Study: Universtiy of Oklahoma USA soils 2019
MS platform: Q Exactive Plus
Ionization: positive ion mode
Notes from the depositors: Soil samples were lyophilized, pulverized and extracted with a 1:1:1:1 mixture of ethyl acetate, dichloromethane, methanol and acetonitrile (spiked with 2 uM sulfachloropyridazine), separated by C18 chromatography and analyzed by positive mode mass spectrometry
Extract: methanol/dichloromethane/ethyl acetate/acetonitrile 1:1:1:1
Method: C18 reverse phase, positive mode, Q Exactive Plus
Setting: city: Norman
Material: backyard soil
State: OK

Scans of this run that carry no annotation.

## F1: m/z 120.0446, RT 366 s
M/Z = 73.0343 102.0916 120.0445
RA = 66 999 262

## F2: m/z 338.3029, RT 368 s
M/Z = 58.0660 58.9610 70.8854 70.8887 105.9538 167.8740 184.9274 198.0726 278.2256 314.9116 318.8266 338.3022
RA = 6 6 7 7 5 5 6 6 6 6 6 999

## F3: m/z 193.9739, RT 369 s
M/Z = 58.0659 107.0494 135.0441 170.9574
RA = 264 204 999 45

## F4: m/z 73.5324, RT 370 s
M/Z = 56.0502 56.5558 57.0341 68.6645
RA = 999 162 369 151

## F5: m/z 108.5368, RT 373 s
M/Z = 56.9655 67.0549 68.9672 86.0068
RA = 170 174 67 999

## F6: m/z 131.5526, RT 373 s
M/Z = 69.0705 78.9977 86.0968 97.0079 99.0036 122.0193
RA = 45 48 630 116 434 999

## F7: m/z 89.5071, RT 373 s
M/Z = 61.0291 66.0321 72.0450 72.0814
RA = 211 49 77 999

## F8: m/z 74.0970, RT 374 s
M/Z = 56.0502 57.0342 57.0454 74.0970
RA = 155 68 9 999

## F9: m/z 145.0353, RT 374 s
M/Z = 62.9297 78.9975 97.0079 121.9662 122.0193 145.0351
RA = 70 58 155 172 999 227

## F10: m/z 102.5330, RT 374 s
M/Z = 56.9655 70.0132 79.0184 88.0236
RA = 999 123 404 176

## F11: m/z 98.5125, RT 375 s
M/Z = 56.9655
RA = 999

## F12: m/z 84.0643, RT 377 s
M/Z = 53.9657 56.0502
RA = 43 999

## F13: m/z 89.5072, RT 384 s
M/Z = 61.0291 72.0448 72.0813 84.8656
RA = 237 269 999 59

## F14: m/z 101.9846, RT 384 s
M/Z = 56.9655 70.0132 79.0184 88.0235
RA = 999 139 510 226

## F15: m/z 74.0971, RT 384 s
M/Z = 56.0502 57.0343 57.0706 71.0612 72.3676 74.0970
RA = 159 62 20 8 14 999

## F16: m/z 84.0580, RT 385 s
M/Z = 56.0502 73.0329 84.0561
RA = 591 30 999

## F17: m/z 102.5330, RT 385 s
M/Z = 56.9655 70.0133 79.0184 88.0236
RA = 999 92 330 198

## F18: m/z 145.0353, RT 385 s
M/Z = 62.9297 78.9975 97.0080 104.0089 121.9662 122.0193 145.0352
RA = 98 67 123 45 205 999 246

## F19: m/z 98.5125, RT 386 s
M/Z = 56.9655
RA = 999

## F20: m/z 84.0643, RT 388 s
M/Z = 56.0502 60.9726
RA = 999 49

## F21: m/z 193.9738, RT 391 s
M/Z = 58.0658 107.0494 135.0441
RA = 275 159 999

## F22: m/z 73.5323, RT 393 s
M/Z = 56.0502 57.0342 71.0461 71.0495
RA = 999 444 285 364

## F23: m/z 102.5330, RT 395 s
M/Z = 56.9655 70.0132 79.0184 88.0235
RA = 999 133 412 181

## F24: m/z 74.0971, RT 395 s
M/Z = 56.0502 57.0341 57.0706 61.9364 74.0970
RA = 133 71 15 8 999

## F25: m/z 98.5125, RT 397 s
M/Z = 56.9655 57.0454
RA = 999 52

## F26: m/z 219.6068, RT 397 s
M/Z = 56.9655 57.0706 133.1014 135.0387 155.0724 164.0773 173.0825 175.1118 176.0776 185.0823 189.1630 194.0883 199.0936 208.0991
RA = 999 587 44 148 45 191 44 144 383 379 67 134 43 210

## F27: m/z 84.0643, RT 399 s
M/Z = 56.0502 58.9974
RA = 999 53

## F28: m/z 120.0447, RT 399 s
M/Z = 92.0497 102.0917 120.0438
RA = 60 999 60

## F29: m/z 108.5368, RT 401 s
M/Z = 67.0548 69.0514 77.0016 86.0069
RA = 175 70 93 999

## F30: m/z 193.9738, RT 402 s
M/Z = 58.0658 107.0494 135.0440
RA = 243 172 999
